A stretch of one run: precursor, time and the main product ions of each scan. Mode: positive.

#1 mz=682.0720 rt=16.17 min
	680.4725/100.0
	680.3223/96.7
	370.9819/80.2
	315.0811/78.0
	451.2400/73.6
	652.0870/71.4
	387.0039/70.3
	679.4339/69.3
	317.1635/68.1
	351.1762/68.1
	536.5238/63.7
	636.0164/61.6
	663.4448/60.4
	609.0025/59.3
	478.2700/58.3
	456.2428/57.1
	657.1741/56.1
	665.3861/56.1
	610.0084/54.9
	403.1711/53.9
	345.1946/52.7
	399.0672/52.7
	424.2068/52.7
	346.0994/51.6
	427.1098/51.6
	343.1821/50.6
	598.4486/50.6
	267.0599/49.4
	318.0980/49.4
	529.3234/49.4
	301.1300/48.4
	366.0986/48.4
	395.3105/48.4
	645.2035/48.4
	94.0604/47.3
	98.0919/47.3

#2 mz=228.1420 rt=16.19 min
	91.0513/100.0
	115.0519/83.5
	122.0629/34.3
	105.0333/26.0
	128.0657/20.6
	129.0639/14.4
	141.0739/13.1
	94.0592/13.0
	156.0777/12.6
	140.0503/11.9
	126.0360/10.0
	155.0760/9.9
	92.0513/9.3
	109.0914/9.2
	107.0643/8.5
	143.0934/8.5
	121.0945/8.0
	136.0743/8.0
	144.0916/7.6
	120.0781/7.1
	150.0968/7.1
	116.0511/6.9
	117.0531/6.7
	157.0973/6.7
	93.0518/6.6
	104.0400/6.4
	123.0209/6.4
	106.0298/6.2
	167.0692/5.9
	170.1272/5.9
	169.0745/5.5
	138.9598/5.2
	133.0506/4.5
	131.0702/3.5
	111.0585/2.9

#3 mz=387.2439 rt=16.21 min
	169.0723/100.0
	371.2530/83.5
	130.0584/80.4
	91.0516/70.1
	385.2844/66.0
	111.0688/59.8
	333.2516/58.8
	310.8860/55.7
	341.1178/55.7
	110.0737/52.6
	281.1678/50.5
	385.1243/50.5
	105.0648/47.4
	264.0983/45.4
	291.2333/45.4
	299.1704/45.4
	99.0199/44.4
	142.0782/44.4
	295.9922/43.3
	308.1854/43.3
	353.1715/43.3
	133.0978/42.3
	293.1781/42.3
	303.1437/42.3
	258.1518/41.2
	283.1288/41.2
	311.1911/41.2
	348.2848/41.2
	121.1304/40.2
	305.2651/40.2
	103.0600/39.2
	135.1141/39.2
	254.0631/39.2
	308.0952/38.2
	314.1704/38.2
	340.3053/38.2

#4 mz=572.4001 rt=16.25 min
	283.1746/100.0
	323.2046/69.7
	570.1522/63.1
	413.1819/60.6
	555.3581/52.4
	393.0899/47.5
	426.0815/45.9
	543.2320/45.1
	558.3030/45.1
	110.0532/44.2
	439.2473/42.6
	396.3536/41.8
	95.0602/40.1
	297.2240/40.1
	301.1150/39.3
	331.0575/39.3
	356.1667/39.3
	399.3380/39.3
	347.1910/37.7
	404.1188/36.9
	434.2488/36.9
	467.1874/36.9
	552.2757/36.9
	569.4308/36.9
	341.2003/36.0
	418.1080/36.0
	169.0758/35.2
	267.0800/35.2
	342.0868/34.4
	519.3049/34.4
	266.0650/33.6
	328.1114/33.6
	269.0366/32.8
	309.1869/32.8
	366.1642/32.8
	394.1722/32.8

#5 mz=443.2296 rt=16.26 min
	443.2340/100.0
	399.1625/43.3
	400.1806/24.4
	293.1704/18.1
	294.1883/16.3
	110.0549/10.8
	425.3159/10.7
	101.0585/10.5
	371.1304/9.7
	120.0929/9.5
	287.1019/8.9
	326.0847/8.5
	441.1725/8.5
	341.1833/7.1
	348.1498/6.8
	426.1980/6.8
	324.2058/6.5
	357.1450/6.5
	106.0633/6.3
	365.2051/6.0
	385.1735/6.0
	265.1670/5.9
	288.0056/5.7
	366.0022/5.7
	323.1561/5.6
	370.1168/5.6
	382.2190/5.6
	428.4213/5.6
	109.0987/5.5
	123.0755/5.5
	415.1825/5.5
	117.0643/5.3
	275.1316/5.3
	310.2061/5.3
	91.0528/5.2
	424.3181/5.2

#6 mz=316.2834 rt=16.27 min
	316.2834/100.0
	299.0532/45.3
	300.0608/41.4
	271.0591/34.5
	256.2600/23.8
	297.0385/7.5
	119.0444/7.5
	301.0725/6.6
	283.0628/5.3
	273.1885/4.7
	257.2729/4.4
	314.2042/4.2
	287.0496/4.1
	284.0519/3.7
	124.0098/3.7
	257.0721/3.4
	264.0578/3.4
	108.0244/3.3
	92.0518/3.0
	107.0436/3.0
	286.0552/3.0
	273.1047/3.0
	92.9940/2.9
	269.0593/2.9
	283.1900/2.9
	219.0571/2.8
	314.7732/2.8
	109.1038/2.8
	254.0579/2.7
	106.0635/2.7
	110.0523/2.6
	259.1227/2.5
	270.0382/2.5
	281.0722/2.5
	313.3670/2.5
	120.0822/2.4

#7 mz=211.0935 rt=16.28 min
	115.0534/100.0
	140.0492/32.8
	169.0770/16.4
	116.0544/12.5
	141.0538/8.9
	168.0687/8.5
	211.0939/7.8
	139.0530/6.7
	142.0632/6.3
	167.0618/4.4
	113.0377/3.9
	193.0809/3.0
	114.0424/2.8

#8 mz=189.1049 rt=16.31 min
	145.0801/100.0
	119.0599/57.0
	128.0135/50.5
	128.1075/44.1
	117.0462/34.4
	104.0398/20.4

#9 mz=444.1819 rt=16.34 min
	444.1820/100.0
	426.1766/17.5
	442.2491/10.2
	408.1533/3.3
	428.1691/2.7
	105.0688/2.7
	427.1778/2.4
	107.0829/2.0
	119.0788/1.7
	190.0344/1.6
	382.1711/1.3
	409.1698/1.3
	143.0955/1.3
	305.0769/1.3
	96.0368/1.2
	352.1381/1.2
	399.1711/1.2
	380.1653/1.2
	117.0695/1.0
	161.0979/0.9
	192.0584/0.9
	93.0641/0.8
	255.0676/0.8
	383.3151/0.8
	371.2369/0.7
	441.9233/0.7
	287.1170/0.7
	249.0944/0.7
	133.0686/0.7
	356.1068/0.7
	145.1134/0.7
	303.1100/0.7
	407.1427/0.7
	116.0712/0.7
	315.0967/0.7
	429.0245/0.7

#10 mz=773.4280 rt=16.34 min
	389.2279/100.0
	387.2096/51.1
	369.2030/37.1
	309.1833/24.4
	390.2412/23.5
	388.2080/22.6
	351.2000/18.5
	430.2604/16.0
	370.2021/15.7
	337.1871/15.0
	263.1402/13.7
	409.2186/11.9
	539.2910/11.1
	291.1698/9.5
	330.1174/9.0
	428.2026/7.6
	109.0620/7.0
	367.2287/6.7
	339.1786/6.5
	447.1691/6.5
	281.1758/6.3
	503.2234/6.0
	383.1418/5.9
	372.1973/5.8
	282.1735/5.5
	372.0619/5.5
	270.8136/5.4
	323.2297/5.4
	319.1662/5.3
	410.3575/5.2
	449.1375/5.2
	392.1422/5.1
	387.0580/5.0
	527.2939/5.0
	320.1623/4.9
	327.1814/4.9

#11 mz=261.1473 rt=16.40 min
	126.0363/100.0
	105.0730/42.0
	115.0420/31.5
	107.0739/26.5
	131.0690/26.5
	136.0942/22.1
	143.0611/18.8
	217.1869/15.5
	117.0531/12.7
	93.9952/8.8
	104.9613/7.7
	111.9084/7.7

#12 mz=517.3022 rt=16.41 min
	515.1909/100.0
	270.0717/72.9
	288.0801/67.6
	105.0689/53.2
	517.2972/46.2
	515.3351/37.0
	497.3654/36.4
	301.1583/34.7
	327.2472/34.1
	330.1250/34.1
	261.1361/32.4
	96.0476/31.8
	244.2507/28.9
	460.2881/28.9
	306.1457/28.3
	499.0352/28.3
	316.1418/27.7
	467.1951/27.7
	498.1887/27.2
	266.1125/26.6
	107.0804/26.0
	514.9888/26.0
	112.0443/25.4
	123.0501/24.9
	390.1230/24.9
	431.2548/24.9
	438.2120/24.9
	265.1409/24.3
	177.0812/23.7
	280.1872/23.7
	299.1035/23.7
	344.0652/23.7
	379.0721/23.7
	455.3117/23.7
	482.2223/23.7
	273.1664/23.1

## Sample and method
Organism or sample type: Bacteria (unidentified marine isolate)
MS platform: micrOTOF-Q II
Preparation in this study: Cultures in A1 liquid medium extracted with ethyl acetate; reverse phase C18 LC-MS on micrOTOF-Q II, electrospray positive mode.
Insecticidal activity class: C
Extract: ethyl acetate
Material: bacterial culture extract
Medium: A1 liquid medium
Method: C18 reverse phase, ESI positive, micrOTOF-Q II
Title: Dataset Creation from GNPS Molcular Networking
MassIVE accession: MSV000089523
